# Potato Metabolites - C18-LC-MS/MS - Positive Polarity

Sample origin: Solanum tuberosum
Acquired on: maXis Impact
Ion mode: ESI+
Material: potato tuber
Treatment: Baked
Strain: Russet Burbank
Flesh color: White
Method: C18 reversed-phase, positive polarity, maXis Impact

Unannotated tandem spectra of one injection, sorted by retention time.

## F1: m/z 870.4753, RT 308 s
- 870.474/1000
- 480.198/276
- 498.211/174
- 486.283/108
- 260.193/107
- 288.112/106
- 593.279/104
- 177.051/97
- 867.558/88
- 270.108/86
- 499.215/84
- 129.100/70
- 271.111/70
- 715.377/67
- 147.112/67
- 207.061/63
- 868.552/63
- 481.198/61
- 101.067/60
- 360.182/60
- 594.287/59
- 373.272/58

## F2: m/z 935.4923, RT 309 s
- 935.487/1000
- 357.175/798
- 440.212/602
- 286.138/582
- 293.099/498
- 391.190/435
- 147.042/381
- 317.064/337
- 554.291/315
- 777.864/292
- 658.331/284
- 458.221/264
- 215.099/240
- 175.120/237
- 268.128/227
- 441.217/209
- 459.224/199
- 129.099/197
- 197.084/191
- 249.159/182
- 553.290/177
- 177.053/176

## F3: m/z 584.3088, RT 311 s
- 129.102/1000
- 185.165/943
- 199.106/510
- 570.320/487
- 227.101/457
- 183.148/385
- 136.075/377
- 201.122/369
- 213.159/368
- 211.143/331
- 385.254/320
- 326.174/319
- 276.167/279
- 207.113/270
- 229.117/270
- 147.077/244
- 214.156/214
- 579.337/214
- 571.327/212
- 120.080/204
- 358.170/188
- 226.118/175

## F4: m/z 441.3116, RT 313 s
- 185.167/1000
- 213.162/547
- 116.072/317
- 229.156/267
- 86.098/147
- 186.169/99
- 214.165/67
- 136.076/31
- 286.154/28
- 269.126/27
- 230.160/27
- 326.247/23

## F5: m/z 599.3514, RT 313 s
- 187.109/1000
- 173.130/520
- 287.102/145
- 129.103/138
- 86.098/122
- 201.126/113
- 188.112/96
- 412.296/70
- 585.303/68
- 400.186/63
- 136.076/63
- 372.190/61
- 487.220/58
- 469.208/56
- 572.310/49
- 230.081/47
- 384.298/45
- 299.208/43
- 356.126/43
- 174.133/39
- 84.082/39
- 257.161/36

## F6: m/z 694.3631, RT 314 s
- 694.364/1000
- 222.115/918
- 293.189/240
- 223.117/121
- 493.272/97
- 493.772/67
- 165.055/58
- 294.190/56
- 457.735/51
- 458.235/49
- 612.337/40
- 531.322/40
- 603.332/35
- 221.129/35
- 457.236/34
- 612.839/34
- 123.044/33
- 692.348/31
- 575.297/28
- 494.273/22
- 685.854/22
- 603.832/22

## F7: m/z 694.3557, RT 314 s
- 222.112/1000
- 694.355/847
- 293.186/246
- 223.115/123
- 493.266/77
- 457.727/66
- 165.053/57
- 458.230/47
- 123.044/47
- 294.188/45
- 531.315/44
- 493.769/41
- 221.127/40
- 612.329/38
- 612.835/34
- 112.112/25
- 685.843/25
- 603.328/25
- 457.229/24
- 603.826/23
- 575.290/23
- 163.039/22

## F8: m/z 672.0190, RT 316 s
- 472.285/1000
- 203.065/579
- 197.126/297
- 473.285/288
- 169.133/273
- 274.101/268
- 157.059/259
- 175.071/237
- 129.101/178
- 425.236/154
- 254.158/142
- 237.133/117
- 375.148/102
- 173.125/91
- 270.108/91
- 204.068/75
- 185.101/71
- 310.210/67
- 199.110/64
- 665.676/61
- 159.075/59
- 145.095/57

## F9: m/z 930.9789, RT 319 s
- 930.978/1000
- 616.323/353
- 212.101/298
- 217.132/180
- 129.100/178
- 299.132/172
- 821.915/149
- 617.329/147
- 300.121/145
- 136.072/143
- 219.133/141
- 281.120/134
- 822.414/131
- 928.456/130
- 245.126/125
- 798.924/125
- 405.209/121
- 120.080/119
- 929.464/118
- 201.122/114
- 226.152/112
- 468.225/112

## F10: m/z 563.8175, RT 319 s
- 173.125/1000
- 116.068/530
- 129.099/314
- 287.094/280
- 86.095/207
- 201.119/190
- 372.181/135
- 412.283/121
- 230.072/115
- 174.130/106
- 555.350/82
- 128.103/79
- 168.111/79
- 143.113/73
- 469.198/70
- 241.187/69
- 141.100/68
- 470.260/68
- 487.205/67
- 400.175/65
- 229.152/63
- 299.201/63

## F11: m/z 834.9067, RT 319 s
- 173.126/1000
- 201.119/818
- 276.130/604
- 120.078/499
- 347.165/358
- 734.850/266
- 243.130/266
- 300.148/264
- 348.185/254
- 834.907/245
- 547.277/238
- 277.119/209
- 372.185/201
- 259.100/201
- 735.355/193
- 186.084/185
- 165.098/183
- 704.313/178
- 174.130/173
- 315.126/171
- 390.193/164
- 175.115/161

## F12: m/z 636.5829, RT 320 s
- 396.223/1000
- 396.722/470
- 129.100/152
- 397.225/144
- 169.130/120
- 175.117/115
- 300.113/102
- 371.150/99
- 323.084/95
- 187.103/88
- 425.227/88
- 387.709/71
- 454.184/68
- 197.124/66
- 136.073/65
- 157.092/65
- 472.194/63
- 282.102/63
- 538.287/61
- 274.098/61
- 183.144/56
- 186.120/55

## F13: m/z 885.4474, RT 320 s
- 885.458/1000
- 129.101/361
- 882.468/320
- 883.468/316
- 300.113/233
- 484.225/225
- 288.119/204
- 371.148/200
- 762.868/198
- 110.068/188
- 425.222/188
- 310.203/186
- 662.311/184
- 120.077/178
- 197.123/174
- 781.411/171
- 828.893/171
- 85.089/169
- 454.184/169
- 428.204/167
- 169.130/165
- 829.400/165

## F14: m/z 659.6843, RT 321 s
- 211.139/1000
- 169.094/613
- 183.146/583
- 169.131/470
- 430.202/466
- 310.207/372
- 110.069/362
- 129.099/338
- 141.099/308
- 186.119/306
- 262.114/300
- 529.264/275
- 316.158/265
- 120.077/227
- 385.174/194
- 556.615/190
- 197.125/188
- 283.141/186
- 556.283/176
- 191.112/171
- 226.116/169
- 212.142/166

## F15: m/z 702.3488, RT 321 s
- 183.145/1000
- 129.100/712
- 326.160/563
- 230.073/471
- 634.362/453
- 120.077/439
- 633.357/427
- 86.096/419
- 169.092/363
- 298.130/331
- 136.073/307
- 147.071/299
- 201.116/295
- 187.136/285
- 159.092/283
- 227.096/283
- 282.176/248
- 197.120/229
- 555.229/226
- 216.093/224
- 398.701/222
- 261.110/216

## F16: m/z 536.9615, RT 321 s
- 120.077/1000
- 129.100/901
- 84.079/522
- 207.108/513
- 86.095/487
- 197.123/397
- 235.102/342
- 102.054/338
- 159.088/305
- 263.102/303
- 201.118/301
- 323.082/301
- 136.072/296
- 437.161/294
- 169.129/283
- 175.073/257
- 104.051/235
- 422.220/224
- 144.080/219
- 229.111/213
- 110.067/208
- 130.055/208

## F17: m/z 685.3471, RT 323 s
- 278.111/1000
- 391.193/333
- 136.074/297
- 279.113/136
- 233.089/119
- 261.084/106
- 199.179/101
- 250.117/101
- 392.195/85
- 346.172/85
- 295.162/55
- 227.173/54
- 86.096/49
- 459.256/42
- 504.277/41
- 228.132/40
- 200.137/39
- 363.200/37
- 182.080/29
- 341.216/29
- 191.078/25
- 234.093/24

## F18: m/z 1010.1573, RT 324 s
- 110.071/1000
- 1010.157/735
- 209.102/565
- 324.127/445
- 181.106/377
- 159.090/346
- 130.065/211
- 306.119/202
- 1005.907/199
- 435.220/136
- 1007.411/131
- 120.081/125
- 129.101/125
- 1005.649/120
- 991.385/117
- 325.129/115
- 966.641/107
- 233.126/104
- 284.122/102
- 175.108/101
- 987.635/101
- 959.633/99

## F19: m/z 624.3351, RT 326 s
- 622.025/1000
- 253.117/631
- 166.085/588
- 326.169/307
- 120.080/302
- 185.164/288
- 570.320/264
- 187.107/207
- 129.101/195
- 448.245/171
- 207.111/144
- 540.003/139
- 213.157/138
- 183.149/114
- 456.278/105
- 358.169/103
- 167.087/97
- 254.118/92
- 235.107/89
- 448.745/86
- 571.323/83
- 341.145/82

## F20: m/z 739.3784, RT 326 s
- 472.286/1000
- 473.287/291
- 129.100/280
- 169.132/196
- 183.147/180
- 84.079/154
- 254.158/153
- 233.148/144
- 86.097/141
- 197.126/134
- 173.090/131
- 704.038/129
- 157.098/118
- 222.114/118
- 186.120/114
- 157.059/113
- 484.236/110
- 244.130/109
- 136.074/109
- 215.138/107
- 704.371/103
- 185.093/102

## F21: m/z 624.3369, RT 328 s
- 622.026/1000
- 540.003/146
- 166.085/137
- 253.116/116
- 120.080/95
- 477.987/77
- 570.323/73
- 326.169/67
- 558.014/66
- 185.164/61
- 187.106/54
- 455.984/52
- 129.102/49
- 393.970/45
- 475.993/42
- 110.071/36
- 235.109/34
- 207.111/33
- 86.096/32
- 358.173/31
- 136.077/30
- 331.951/30

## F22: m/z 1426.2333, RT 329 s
- 1426.238/1000
- 563.215/879
- 377.153/546
- 448.189/323
- 110.070/319
- 564.217/262
- 324.126/162
- 1420.572/139
- 138.052/137
- 349.156/132
- 204.083/121
- 168.063/115
- 1421.221/114
- 420.194/100
- 1420.234/96
- 1421.624/83
- 1362.221/80
- 1401.539/77
- 1423.621/77
- 435.232/73
- 136.072/72
- 1411.579/67

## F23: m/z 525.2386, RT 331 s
- 136.074/1000
- 181.094/483
- 188.069/209
- 129.101/176
- 146.058/168
- 137.074/163
- 273.121/156
- 120.078/149
- 209.090/135
- 492.253/106
- 344.166/106
- 493.249/102
- 361.195/100
- 201.121/87
- 119.046/80
- 475.232/78
- 205.094/75
- 235.103/74
- 398.335/72
- 170.059/70
- 303.140/69
- 159.089/66

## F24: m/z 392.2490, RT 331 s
- 120.079/1000
- 86.095/297
- 199.178/290
- 166.084/136
- 279.171/129
- 121.080/88
- 233.159/84
- 201.103/78
- 129.098/73
- 167.069/70
- 200.176/70
- 88.023/70
- 227.175/68
- 298.004/68
- 120.119/65
- 201.188/56
- 87.096/55
- 170.063/53
- 110.071/51
- 187.097/49
- 193.096/48
- 229.915/48

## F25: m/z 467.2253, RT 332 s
- 110.071/1000
- 120.080/726
- 181.097/473
- 209.091/312
- 223.154/258
- 401.189/241
- 429.185/224
- 251.148/195
- 342.153/183
- 416.226/158
- 324.144/155
- 285.133/129
- 217.096/121
- 111.073/103
- 257.140/87
- 210.093/82
- 262.117/82
- 361.183/80
- 278.113/79
- 178.133/78
- 307.130/78
- 212.119/77

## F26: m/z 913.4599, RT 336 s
- 556.334/1000
- 782.362/718
- 913.456/667
- 244.091/474
- 358.135/465
- 326.171/446
- 683.296/400
- 425.238/377
- 440.210/319
- 783.372/318
- 455.184/271
- 557.339/260
- 325.187/208
- 765.336/204
- 568.270/203
- 215.101/197
- 183.149/193
- 665.287/187
- 359.133/178
- 441.215/170
- 666.275/150
- 438.160/145

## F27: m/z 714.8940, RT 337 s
- 552.830/1000
- 553.330/605
- 553.831/257
- 300.118/119
- 263.138/94
- 472.201/92
- 425.237/79
- 203.066/77
- 454.193/77
- 197.128/76
- 169.133/75
- 371.153/71
- 509.309/66
- 274.103/66
- 129.101/63
- 185.093/57
- 211.141/57
- 183.149/56
- 554.336/48
- 186.124/48
- 157.096/47
- 644.323/47

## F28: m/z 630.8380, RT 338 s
- 166.084/1000
- 253.115/744
- 129.100/546
- 120.079/540
- 326.168/477
- 86.096/476
- 185.163/463
- 201.122/450
- 570.316/364
- 207.111/237
- 358.167/213
- 183.147/189
- 448.244/188
- 213.158/156
- 211.142/148
- 341.140/145
- 456.279/143
- 571.321/124
- 386.161/124
- 440.211/121
- 173.126/115
- 448.743/114

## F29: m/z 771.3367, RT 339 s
- 360.152/1000
- 159.090/991
- 395.167/686
- 314.146/494
- 215.079/488
- 171.090/305
- 361.154/279
- 170.059/270
- 204.110/246
- 316.161/240
- 209.090/229
- 181.095/214
- 771.330/208
- 188.068/191
- 187.085/191
- 169.073/159
- 287.135/149
- 359.165/148
- 160.093/125
- 145.075/118
- 396.170/116
- 217.096/104

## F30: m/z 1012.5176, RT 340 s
- 1012.518/1000
- 556.326/679
- 881.425/505
- 326.166/401
- 782.357/324
- 425.235/297
- 457.198/293
- 882.426/276
- 1010.441/194
- 557.330/172
- 783.358/153
- 864.399/149
- 650.298/137
- 667.333/133
- 765.335/125
- 343.154/116
- 440.209/112
- 214.116/97
- 554.250/96
- 397.238/92
- 537.220/85
- 865.400/84

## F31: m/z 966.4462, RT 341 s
- 966.448/1000
- 964.834/101
- 138.052/69
- 159.089/65
- 395.162/65
- 126.053/62
- 538.237/58
- 168.064/57
- 964.112/54
- 226.155/52
- 204.084/50
- 129.100/49
- 167.077/43
- 963.450/43
- 163.058/42
- 870.425/42
- 334.142/42
- 147.072/41
- 738.392/40
- 963.410/40
- 205.092/37
- 959.860/37

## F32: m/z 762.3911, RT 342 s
- 129.102/1000
- 200.104/927
- 183.078/583
- 213.087/565
- 759.399/434
- 166.048/393
- 759.899/336
- 241.081/324
- 760.396/324
- 120.080/305
- 169.098/284
- 284.121/283
- 155.081/278
- 203.105/269
- 413.169/261
- 217.136/251
- 195.073/240
- 172.107/239
- 245.128/239
- 395.154/231
- 169.133/229
- 444.249/226

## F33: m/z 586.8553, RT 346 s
- 129.103/1000
- 242.149/975
- 557.364/770
- 262.120/732
- 199.106/686
- 260.195/607
- 280.164/556
- 131.116/535
- 181.096/528
- 86.098/514
- 120.080/488
- 208.095/416
- 217.095/335
- 248.134/335
- 231.161/330
- 276.137/305
- 228.169/302
- 261.199/302
- 101.071/293
- 426.270/284
- 298.178/281
- 225.121/274

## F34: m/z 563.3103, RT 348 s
- 560.393/1000
- 561.397/992
- 326.171/121
- 185.165/93
- 187.107/92
- 244.092/89
- 358.134/80
- 183.148/51
- 213.159/46
- 327.200/45
- 132.101/35
- 226.082/34
- 231.169/30
- 211.144/28
- 456.245/27
- 86.096/26
- 216.099/26
- 440.212/24
- 341.109/22

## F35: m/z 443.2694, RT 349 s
- 398.341/1000
- 399.344/279
- 400.347/37
- 129.054/25
- 85.028/24

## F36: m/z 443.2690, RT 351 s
- 398.341/1000
- 399.343/290
- 400.350/131
- 129.054/83
- 85.029/77
- 98.095/40
- 186.999/34
- 219.148/34
- 115.039/30
- 213.161/30
- 121.095/29
- 110.070/28
- 84.079/26
- 200.980/26
- 199.112/26
- 91.040/25
- 97.028/25
- 397.984/24
- 110.975/23
- 125.065/23
- 350.690/23
- 145.053/23

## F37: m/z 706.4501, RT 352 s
- 706.450/1000
- 136.077/5
- 398.338/5

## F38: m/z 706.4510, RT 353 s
- 706.450/1000
- 129.101/15
- 201.126/9
- 704.432/9
- 136.075/8
- 120.084/6
- 226.119/6
- 398.339/5
- 199.107/5

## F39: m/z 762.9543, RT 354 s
- 252.134/1000
- 173.128/748
- 270.144/663
- 187.144/517
- 514.323/444
- 169.097/427
- 245.186/399
- 86.096/274
- 215.139/238
- 631.858/227
- 201.123/209
- 383.229/182
- 141.102/180
- 469.203/176
- 496.313/155
- 253.137/152
- 640.862/146
- 515.325/136
- 632.358/135
- 365.218/132
- 412.291/130
- 487.214/127

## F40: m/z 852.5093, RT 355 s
- 852.509/1000
- 850.495/9
- 129.101/6

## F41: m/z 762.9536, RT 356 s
- 173.128/1000
- 252.133/903
- 270.144/539
- 169.098/534
- 514.322/496
- 245.187/451
- 187.143/448
- 86.096/412
- 201.124/407
- 572.300/350
- 215.137/282
- 129.103/255
- 253.137/250
- 641.363/250
- 141.102/226
- 174.133/213
- 688.897/203
- 631.857/195
- 600.299/191
- 226.118/190
- 365.218/189
- 640.867/188

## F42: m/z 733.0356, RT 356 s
- 129.100/1000
- 453.160/838
- 197.129/724
- 425.237/652
- 120.079/644
- 300.119/537
- 136.076/515
- 539.363/495
- 203.104/463
- 157.097/458
- 644.325/438
- 169.096/410
- 567.364/393
- 304.126/381
- 356.105/366
- 169.133/348
- 371.151/348
- 229.118/346
- 185.096/333
- 317.171/326
- 213.089/323
- 472.206/321

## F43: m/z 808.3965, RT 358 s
- 251.102/1000
- 541.195/674
- 279.097/474
- 640.267/418
- 263.103/406
- 120.080/401
- 641.260/390
- 169.135/322
- 427.159/296
- 252.103/272
- 171.111/270
- 442.267/249
- 86.097/244
- 233.148/239
- 725.353/239
- 145.052/235
- 136.074/230
- 613.284/228
- 119.049/225
- 228.134/225
- 217.132/218
- 201.122/216

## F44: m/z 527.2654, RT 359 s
- 120.081/1000
- 173.128/375
- 110.072/322
- 217.133/267
- 166.087/260
- 253.093/183
- 368.120/120
- 245.129/118
- 338.183/110
- 121.084/68
- 129.101/67
- 201.124/62
- 354.652/59
- 86.098/52
- 422.200/51
- 218.136/48
- 414.189/45
- 522.257/44
- 428.186/42
- 172.111/40
- 181.108/39
- 385.145/38

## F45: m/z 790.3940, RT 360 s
- 245.129/1000
- 217.134/612
- 509.278/579
- 344.196/459
- 120.081/355
- 110.070/329
- 708.359/273
- 173.126/272
- 265.155/271
- 651.312/262
- 790.400/242
- 707.860/222
- 528.247/220
- 414.182/180
- 644.317/180
- 253.096/177
- 251.103/176
- 218.137/174
- 338.181/170
- 577.773/167
- 584.786/163
- 247.142/159

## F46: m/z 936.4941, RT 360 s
- 936.495/1000
- 894.517/336
- 895.520/145
- 892.501/111
- 932.521/96
- 189.076/64
- 893.507/60
- 933.022/53
- 932.027/46
- 380.330/44
- 934.485/32
- 129.054/31
- 896.528/26
- 147.064/25
- 171.068/25
- 734.449/24
- 263.149/24
- 933.505/24
- 129.100/23
- 138.054/23
- 335.127/23
- 381.332/23

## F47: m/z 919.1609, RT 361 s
- 919.159/1000
- 183.149/325
- 145.049/242
- 187.074/242
- 138.057/232
- 300.153/227
- 136.076/218
- 129.102/216
- 211.145/213
- 120.082/206
- 163.061/185
- 205.196/185
- 201.120/149
- 800.926/149
- 325.111/148
- 131.084/143
- 913.468/143
- 755.503/138
- 228.098/136
- 621.378/136
- 914.808/136
- 147.116/135

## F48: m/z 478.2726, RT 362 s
- 398.341/1000
- 399.346/349
- 85.028/107
- 129.053/96
- 215.055/92
- 233.062/78
- 111.044/74
- 380.333/53
- 426.335/50
- 87.009/50
- 400.348/49
- 216.058/40
- 105.019/39
- 381.333/39
- 120.078/34
- 129.099/32
- 427.344/32
- 98.099/31
- 87.044/27
- 458.749/27
- 189.074/26
- 255.046/26

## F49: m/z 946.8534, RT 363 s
- 946.853/1000
- 197.128/156
- 835.965/144
- 129.102/130
- 425.238/118
- 169.134/116
- 750.420/110
- 749.921/106
- 836.466/91
- 821.965/80
- 300.121/75
- 426.240/61
- 310.216/59
- 941.503/57
- 287.170/56
- 942.518/55
- 86.096/54
- 229.120/51
- 836.966/51
- 822.481/50
- 940.527/50
- 186.124/48

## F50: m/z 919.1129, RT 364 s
- 163.060/1000
- 201.123/818
- 205.192/767
- 233.150/737
- 145.050/531
- 251.204/455
- 136.075/420
- 228.132/417
- 273.119/387
- 573.302/379
- 183.113/372
- 325.113/332
- 470.200/332
- 413.173/317
- 86.099/299
- 426.168/294
- 855.377/292
- 215.140/291
- 329.185/291
- 904.908/280
- 905.905/277
- 216.099/270

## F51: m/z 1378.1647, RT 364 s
- 1378.164/1000
- 833.441/517
- 583.286/412
- 776.409/373
- 618.345/356
- 481.284/316
- 815.421/292
- 233.152/255
- 1318.624/255
- 500.295/245
- 696.359/238
- 163.058/221
- 1319.663/217
- 834.441/214
- 374.170/210
- 601.293/206
- 1169.560/195
- 946.518/189
- 582.320/180
- 561.325/176
- 714.398/174
- 1369.670/174

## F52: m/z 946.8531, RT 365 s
- 946.856/1000
- 218.151/210
- 145.052/200
- 425.233/195
- 159.088/184
- 749.924/181
- 201.122/159
- 940.840/159
- 397.250/154
- 943.515/153
- 941.160/149
- 129.103/145
- 120.081/143
- 175.113/143
- 204.093/143
- 941.510/143
- 836.467/138
- 944.823/138
- 127.041/133
- 174.133/133
- 390.197/131
- 875.494/131

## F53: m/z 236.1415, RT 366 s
- 142.122/1000
- 136.052/302
- 138.050/166
- 124.112/126
- 143.127/92
- 86.064/50
- 96.024/49
- 107.088/42
- 98.017/38
- 85.066/36
- 162.991/34
- 87.064/32
- 97.067/26
- 123.121/26
- 137.055/25
- 136.089/23
- 162.070/23
- 108.027/22
- 83.075/22
- 109.087/22
- 95.069/22
- 121.104/21

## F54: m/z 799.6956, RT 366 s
- 514.370/1000
- 185.165/669
- 213.159/625
- 227.102/445
- 199.105/375
- 201.126/292
- 368.187/249
- 558.271/245
- 326.245/242
- 136.078/222
- 515.371/208
- 229.119/182
- 86.097/166
- 289.085/152
- 326.169/140
- 350.179/129
- 746.914/129
- 186.171/125
- 401.286/116
- 174.056/114
- 253.165/114
- 183.149/109

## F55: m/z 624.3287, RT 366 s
- 622.029/1000
- 540.005/151
- 477.989/93
- 173.127/85
- 245.128/65
- 344.197/61
- 120.081/56
- 217.133/51
- 393.969/50
- 558.016/44
- 475.993/43
- 129.100/41
- 413.975/33
- 218.149/32
- 351.961/30
- 201.124/28
- 331.954/28
- 455.988/27
- 269.933/24
- 415.974/23
- 247.143/23
- 541.007/23

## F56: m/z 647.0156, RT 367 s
- 120.080/1000
- 217.131/416
- 166.085/379
- 129.100/353
- 245.129/316
- 136.076/310
- 244.128/262
- 341.266/251
- 541.377/250
- 265.154/233
- 369.262/215
- 235.109/199
- 186.132/197
- 233.170/195
- 642.332/185
- 577.305/182
- 586.312/181
- 153.106/178
- 245.080/178
- 634.339/174
- 637.334/172
- 263.098/168

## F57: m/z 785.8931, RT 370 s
- 245.129/1000
- 217.133/649
- 173.128/625
- 509.275/500
- 344.196/453
- 265.154/436
- 201.123/282
- 120.080/177
- 580.283/177
- 166.086/174
- 510.278/161
- 246.131/141
- 218.135/104
- 580.785/101
- 219.148/100
- 359.121/99
- 230.077/96
- 430.194/95
- 559.237/94
- 345.200/91
- 653.819/85
- 315.165/84

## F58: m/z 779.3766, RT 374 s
- 245.128/1000
- 173.129/826
- 217.133/814
- 509.274/636
- 201.123/549
- 344.196/527
- 265.156/479
- 246.133/332
- 120.080/309
- 129.101/269
- 219.147/268
- 166.086/241
- 736.270/191
- 474.176/186
- 345.193/182
- 247.139/175
- 218.134/166
- 266.154/161
- 525.247/158
- 202.125/151
- 517.218/147
- 183.150/146

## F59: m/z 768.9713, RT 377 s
- 169.098/1000
- 173.127/815
- 245.187/803
- 282.182/706
- 646.878/691
- 201.122/538
- 86.095/494
- 554.822/423
- 590.845/404
- 526.358/348
- 632.878/345
- 199.181/338
- 129.099/336
- 227.175/307
- 487.221/307
- 412.290/290
- 283.185/280
- 254.185/275
- 590.341/272
- 591.341/231
- 580.384/229
- 703.916/226

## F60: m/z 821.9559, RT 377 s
- 229.118/1000
- 120.080/921
- 276.134/907
- 821.955/707
- 357.175/665
- 375.186/553
- 185.165/527
- 247.129/520
- 258.107/506
- 584.339/482
- 129.102/475
- 763.410/404
- 183.112/376
- 522.254/354
- 455.258/337
- 241.082/300
- 504.789/274
- 326.171/268
- 425.238/258
- 165.103/257
- 505.228/249
- 118.086/247
